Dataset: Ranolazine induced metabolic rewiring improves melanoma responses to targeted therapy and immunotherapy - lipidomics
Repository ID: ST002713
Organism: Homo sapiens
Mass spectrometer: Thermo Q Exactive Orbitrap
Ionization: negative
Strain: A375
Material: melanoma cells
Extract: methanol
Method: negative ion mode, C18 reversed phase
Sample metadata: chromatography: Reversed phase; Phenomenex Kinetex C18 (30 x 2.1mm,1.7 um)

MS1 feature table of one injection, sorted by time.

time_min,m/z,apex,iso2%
3.94,793.5350,3.0e4,-
3.94,241.1559,2.9e4,-
3.95,403.1980,1.0e5,-
3.95,331.1768,1.0e5,-
3.95,787.8292,6.1e4,-
3.95,317.1975,6.1e4,-
3.95,343.2133,5.8e4,-
3.95,257.1762,5.7e4,-
3.95,389.2191,5.6e4,-
3.95,399.2033,5.6e4,-
3.95,197.1293,5.6e4,-
3.95,180.1025,5.5e4,-
3.95,921.7658,5.2e4,-
3.95,345.1926,4.7e4,-
3.95,225.1245,4.7e4,-
3.95,312.1728,4.4e4,-
3.95,315.1094,4.4e4,-
3.95,355.1406,4.1e4,-
3.95,353.1994,4.0e4,-
3.95,461.2769,3.9e4,-
3.95,281.1513,3.0e4,-
3.95,299.1504,1.5e5,-
3.95,315.1456,1.4e5,-
3.95,153.1025,1.1e5,-
3.95,216.8804,9.0e4,-
3.95,211.1337,9.0e4,-
3.95,169.0864,8.3e4,-
3.95,299.1143,7.1e4,-
3.95,341.1975,6.5e4,-
3.95,369.1926,5.8e4,-
3.95,171.0657,5.4e4,-
3.95,357.2291,5.3e4,-
3.95,239.1292,5.2e4,-
3.95,266.1520,4.9e4,-
3.95,165.8368,4.6e4,-
3.95,281.1397,4.3e4,-
3.95,215.1651,4.2e4,-
3.95,369.2654,4.0e4,-
3.95,143.0341,3.8e4,-
3.95,475.2924,3.7e4,-
3.95,279.1721,3.6e4,-
3.95,311.1147,3.6e4,-
3.95,221.0671,3.5e4,-
3.95,327.1096,3.4e4,-
3.96,185.0814,1.0e5,-
3.96,242.1765,5.5e4,-
3.96,355.2135,5.0e4,-
3.96,319.1770,4.1e4,-
3.96,153.0662,4.0e4,-
3.96,802.8484,3.7e4,-
3.96,156.0659,3.2e4,-
3.96,214.1527,3.2e4,-
3.96,421.2099,2.9e4,-
3.96,239.0603,2.8e4,-
3.97,293.1799,5.0e4,-
3.97,453.2354,3.1e4,-
3.97,257.1397,1.4e5,-
3.97,339.2008,1.4e5,-
3.97,289.1298,1.0e5,-
3.97,383.2811,6.3e4,-
3.97,365.1646,5.5e4,-
3.97,311.2235,5.5e4,-
3.97,311.1508,5.5e4,-
3.97,291.1455,5.4e4,-
3.97,269.1037,5.3e4,-
3.97,429.2500,5.2e4,-
3.97,309.1743,5.1e4,-
3.97,341.2704,4.8e4,-
3.97,533.3529,4.6e4,-
3.97,417.2505,4.5e4,-
3.97,403.2347,4.5e4,-
3.97,413.1824,4.4e4,-
3.97,383.2084,4.4e4,-
3.97,383.2448,4.3e4,-
3.97,253.1451,4.2e4,-
3.97,297.1714,4.1e4,-
3.97,383.1722,4.1e4,-
3.97,1012.0447,4.0e4,-
3.97,383.3175,3.8e4,-
3.97,385.1516,3.8e4,-
3.97,429.1771,3.6e4,-
3.97,153.0550,3.3e4,-
3.97,397.2601,3.2e4,-
3.97,391.3061,3.0e4,-
3.97,256.2004,3.0e4,-
3.98,148.0760,1.6e5,-
3.98,228.1606,1.4e5,-
3.98,155.0705,1.2e5,-
3.98,209.9490,1.2e5,-
3.98,286.1667,1.1e5,-
3.98,226.1449,9.4e4,-
3.98,297.1535,8.7e4,-
3.98,343.1769,8.4e4,-
3.98,299.2596,7.2e4,-
3.98,329.2888,6.8e4,-
3.98,298.2474,6.4e4,-
3.98,447.2247,6.4e4,-
3.98,407.2663,6.1e4,-
3.98,271.1558,5.8e4,-
3.98,272.1511,5.2e4,-
3.98,172.0974,5.1e4,-
3.98,211.0975,4.9e4,-
3.98,287.1870,4.7e4,-
3.98,253.1813,4.7e4,-
3.98,326.1884,4.7e4,-
3.98,188.1288,4.6e4,-
3.98,222.1250,4.6e4,-
3.98,306.2019,4.6e4,-
3.98,158.0816,4.5e4,-
3.98,163.8396,4.3e4,-
3.98,169.0500,4.2e4,-
3.98,449.2952,4.0e4,-
3.98,339.1827,4.0e4,-
3.98,194.1184,4.0e4,-
3.98,435.2246,3.9e4,-
3.98,405.1782,3.7e4,-
3.98,196.0976,3.3e4,-
3.98,297.2077,3.1e4,-
3.98,439.3803,3.1e4,-
3.98,419.2665,3.1e4,-
3.98,205.1596,2.9e4,-
3.99,241.1447,8.0e4,-
3.99,801.8453,5.5e4,-
3.99,167.0707,4.4e4,-
3.99,397.1875,4.4e4,-
3.99,339.1457,4.2e4,-
3.99,325.2021,4.0e4,-
3.99,268.1563,3.4e4,-
3.99,225.1610,3.1e4,-
3.99,325.1300,4.1e4,-
3.99,345.2290,3.7e4,-
3.99,267.2337,2.8e4,-
3.99,319.1405,2.7e4,-
4.00,247.1190,4.0e4,-
4.00,238.1451,3.2e4,-
4.00,175.0971,3.1e4,-
4.00,401.2552,3.0e4,-
4.01,463.2566,3.6e4,-
4.01,441.2865,3.0e4,-
4.01,507.5151,2.9e4,-
4.01,399.2395,5.5e4,-
4.01,829.8765,4.5e4,-
4.01,455.2294,3.5e4,-
4.01,191.1074,2.7e4,-
4.02,593.3741,3.4e4,-
4.03,367.2861,3.0e4,-
4.03,225.1861,2.5e4,-
4.04,843.8919,4.2e4,-
4.05,284.1618,2.6e4,-
4.05,208.0978,3.2e4,-
4.05,197.1544,2.9e4,-
4.06,144.0658,4.3e4,-
4.06,265.1562,2.6e4,-
4.06,311.1871,2.9e4,-
4.06,411.2032,2.8e4,-
4.07,174.1130,2.8e4,-
4.07,393.2144,2.6e4,-
4.08,257.2127,2.7e4,-
4.08,391.3171,2.9e4,-
4.08,475.2924,2.6e4,-
4.09,156.0659,3.1e4,-
4.09,413.2552,2.9e4,-
4.09,240.1607,2.3e4,-
4.09,885.9400,2.2e4,-
4.12,208.0978,2.6e4,-
4.12,261.0985,2.5e4,-
4.13,175.0970,2.8e4,-
4.13,175.1334,2.7e4,-
4.13,330.1652,2.6e4,-
4.13,284.1618,2.3e4,-
4.13,193.0866,2.2e4,-
4.14,189.1129,2.7e4,-
4.14,239.0604,2.4e4,-
4.15,391.2349,2.5e4,-
4.15,461.2044,2.5e4,-
4.15,224.1406,2.4e4,-
4.15,229.1811,2.3e4,-
4.15,239.2020,2.3e4,-
4.15,243.9534,2.2e4,-
4.16,221.0671,2.7e4,-
4.16,375.1819,2.3e4,-
4.16,633.6205,2.7e4,-
4.16,419.2662,2.6e4,-
4.16,181.0866,2.5e4,-
4.16,411.3126,2.3e4,-
4.17,750.5456,2.4e4,-
4.19,175.1334,2.2e4,-
4.20,495.2819,2.2e4,-
4.21,407.1943,2.8e4,-
4.21,375.1817,2.1e4,-
4.22,371.2447,2.4e4,-
4.22,191.1074,2.3e4,-
4.23,501.3083,2.2e4,-
4.23,367.2497,2.3e4,-
4.24,208.0977,2.3e4,-
4.25,453.2353,3.0e4,-
4.25,189.0400,2.8e4,-
4.26,512.2363,2.3e4,-
4.27,391.3058,3.3e4,-
4.27,277.0673,3.1e4,-
4.27,449.2950,2.4e4,-
4.28,575.3086,2.5e4,-
4.28,225.1861,2.4e4,-
4.28,221.0670,2.4e4,-
4.28,155.1070,2.9e4,-
4.28,441.2864,2.7e4,-
4.28,371.2446,2.6e4,-
4.28,256.2002,2.6e4,-
4.28,290.9694,2.6e4,-
4.28,229.1810,2.6e4,-
4.28,397.2601,2.1e4,-
4.29,509.3627,3.9e4,-
4.29,391.3171,2.8e4,-
4.29,633.6204,2.8e4,-
4.29,427.3074,2.5e4,-
4.30,447.2611,3.0e4,-
4.31,375.1821,2.8e4,-
4.32,243.9533,3.5e4,-
4.32,513.2694,2.4e4,-
4.32,156.9802,7.4e4,-
4.32,161.9129,5.4e4,-
4.32,494.2251,2.4e4,-
4.33,467.2872,6.0e4,-
4.33,413.2552,3.3e4,-
4.33,716.5253,1.4e5,-
4.33,134.8937,1.2e5,-
4.33,750.5451,8.9e4,-
4.33,490.1306,6.6e4,-
4.33,788.5493,6.2e4,-
4.33,746.5143,6.0e4,-
4.33,849.5981,5.4e4,-
4.33,160.8412,5.1e4,-
4.33,136.8907,5.1e4,-
4.33,207.1389,4.6e4,-
4.33,790.5370,4.4e4,-
4.33,776.5574,4.2e4,-
4.33,870.7064,3.5e4,-
4.33,807.5515,3.3e4,-
4.33,200.8585,3.1e4,-
4.33,191.1073,3.0e4,-
4.33,499.2922,2.8e4,-
4.34,821.5683,1.6e5,21
4.34,766.5419,1.5e5,25
4.34,846.6227,1.3e5,-
4.34,722.5145,9.8e4,-
4.34,816.5782,9.3e4,-
4.34,748.5293,9.3e4,-
4.34,885.5518,8.6e4,-
4.34,847.5831,8.1e4,-
4.34,794.5466,8.0e4,46
4.34,790.5624,7.9e4,-
4.34,700.5299,6.4e4,-
4.34,159.9781,5.3e4,-
4.34,792.5774,5.2e4,-
4.34,764.5225,5.2e4,-
4.34,804.5777,5.0e4,-
4.34,774.5455,5.0e4,-
4.34,160.9731,4.4e4,-
4.34,793.5321,4.3e4,-
4.34,820.5616,4.2e4,-
4.34,842.5943,4.1e4,-
4.34,861.5517,3.7e4,-
4.34,728.5609,3.4e4,-
4.34,535.3131,3.0e4,-
4.34,714.5099,3.0e4,-
4.34,425.2914,2.6e4,-
4.35,477.2503,1.0e5,-
4.35,863.5671,4.7e4,-
4.35,390.2950,3.6e4,-
4.35,819.5532,3.4e4,-
4.35,439.3801,3.4e4,-
4.35,481.4270,2.6e4,-
4.35,397.2600,2.8e4,-
4.35,415.2708,2.6e4,-
4.35,299.0775,2.4e4,-
4.36,517.2663,4.8e4,-
4.36,411.3123,2.8e4,-
4.37,485.2399,4.1e4,-
4.37,367.2859,3.1e4,-
4.37,256.2001,3.0e4,-
4.37,543.2818,3.2e4,-
4.38,233.1548,3.0e4,-
4.38,511.2758,2.9e4,-
4.38,246.1068,2.3e4,-
4.39,292.0257,6.5e4,-
4.39,487.2185,3.6e4,-
4.39,529.2645,3.6e4,-
4.39,250.1452,2.7e4,-
4.39,375.2395,2.6e4,-
4.39,281.1251,2.6e4,-
4.39,557.2971,2.5e4,-
4.39,295.1191,2.4e4,-
4.39,193.0866,2.3e4,-
4.39,316.1489,2.2e4,-
4.39,329.1612,1.6e5,-
4.39,275.1507,1.0e5,-
4.39,292.0620,8.2e4,-
4.39,401.1824,8.1e4,-
4.39,327.1819,6.4e4,-
4.39,329.1250,5.7e4,-
4.39,305.1614,5.0e4,-
4.39,379.1984,4.6e4,-
4.39,358.1965,2.8e4,-
4.39,301.1446,2.5e4,-
4.39,347.2081,2.2e4,-
4.40,345.1561,1.3e5,-
4.40,213.0767,9.2e4,-
4.40,297.1349,7.0e4,-
4.40,487.2556,5.4e4,-
4.40,166.9931,4.8e4,-
4.40,201.8017,3.8e4,-
4.40,399.2759,3.5e4,-
4.40,365.2667,3.3e4,-
4.40,255.8224,3.3e4,-
4.40,545.2594,3.3e4,-
4.40,512.2360,3.3e4,-
4.40,559.2762,3.0e4,-
4.40,297.2075,2.8e4,-
4.40,535.2772,2.8e4,-
4.40,573.2924,2.7e4,-
4.40,183.1385,2.7e4,-
4.41,232.9755,8.6e4,-
4.41,433.2089,6.9e4,-
4.41,459.2242,6.7e4,-
4.41,492.1274,6.3e4,-
4.41,239.0921,5.6e4,-
4.41,427.2340,5.3e4,-
4.41,397.2241,4.7e4,-
4.41,363.2035,4.5e4,-
4.41,489.2348,4.5e4,-
4.41,327.1093,3.3e4,-
4.41,537.4898,3.3e4,-
4.41,257.8196,3.2e4,-
4.41,466.1940,3.1e4,-
4.41,219.8453,3.1e4,-
4.41,533.2614,3.1e4,-
4.41,153.0549,2.7e4,-
4.41,511.3626,2.7e4,-
4.41,413.2916,2.7e4,-
4.41,579.5370,2.5e4,-
4.41,455.3023,2.4e4,-
4.41,337.2376,2.2e4,-
4.41,449.2407,5.2e4,-
4.41,353.1615,3.5e4,-
4.41,263.9503,3.5e4,-
4.41,329.2340,3.4e4,-
4.41,419.2662,2.9e4,-
4.42,505.2667,4.3e4,-
4.42,385.2604,4.0e4,-
4.42,477.2344,3.9e4,-
4.42,515.2499,3.9e4,-
4.42,162.8383,3.5e4,-
4.42,633.6203,2.9e4,-
4.43,443.2657,4.1e4,-
4.43,369.1564,4.0e4,-
4.43,455.2657,3.5e4,-
4.43,547.2763,3.3e4,-
4.43,353.3068,3.0e4,-
4.43,304.0865,2.8e4,-
4.43,503.2507,4.9e4,-
4.43,526.2529,4.7e4,-
4.43,545.2969,3.3e4,-
4.43,513.3074,2.1e4,-
4.44,493.2669,4.2e4,-
4.44,225.1495,2.9e4,-
4.44,481.4272,2.7e4,-
4.44,311.1869,2.7e4,-
4.45,347.1718,8.4e4,-
4.45,313.1301,8.3e4,-
4.45,341.1613,6.5e4,-
4.45,319.1403,3.7e4,-
4.45,450.1985,3.3e4,-
4.46,387.1671,7.6e4,-
4.46,468.2100,2.3e4,-
4.46,243.0876,7.5e4,-
4.46,183.0658,3.6e4,-
4.46,321.1560,3.6e4,-
4.46,261.1348,3.3e4,-
4.46,469.2444,3.2e4,-
4.46,401.2551,3.2e4,-
4.46,494.2250,3.1e4,-
4.46,487.2922,3.1e4,-
4.46,165.8367,3.0e4,-
4.46,367.2496,2.7e4,-
4.46,388.2072,2.5e4,-
4.46,436.1840,2.5e4,-
4.46,511.2758,2.4e4,-
4.47,525.2508,9.6e4,-
4.47,287.1507,6.6e4,-
4.47,441.2137,3.9e4,-
4.47,455.2291,3.8e4,-
4.47,421.2098,3.3e4,-
4.47,257.2126,3.0e4,-
4.47,556.2624,2.5e4,-
4.47,255.2192,2.3e4,-
4.48,373.2240,5.0e4,-
4.48,313.2028,4.4e4,-
4.48,277.0672,4.1e4,-
4.48,492.2093,2.9e4,-
4.48,570.2782,2.9e4,-
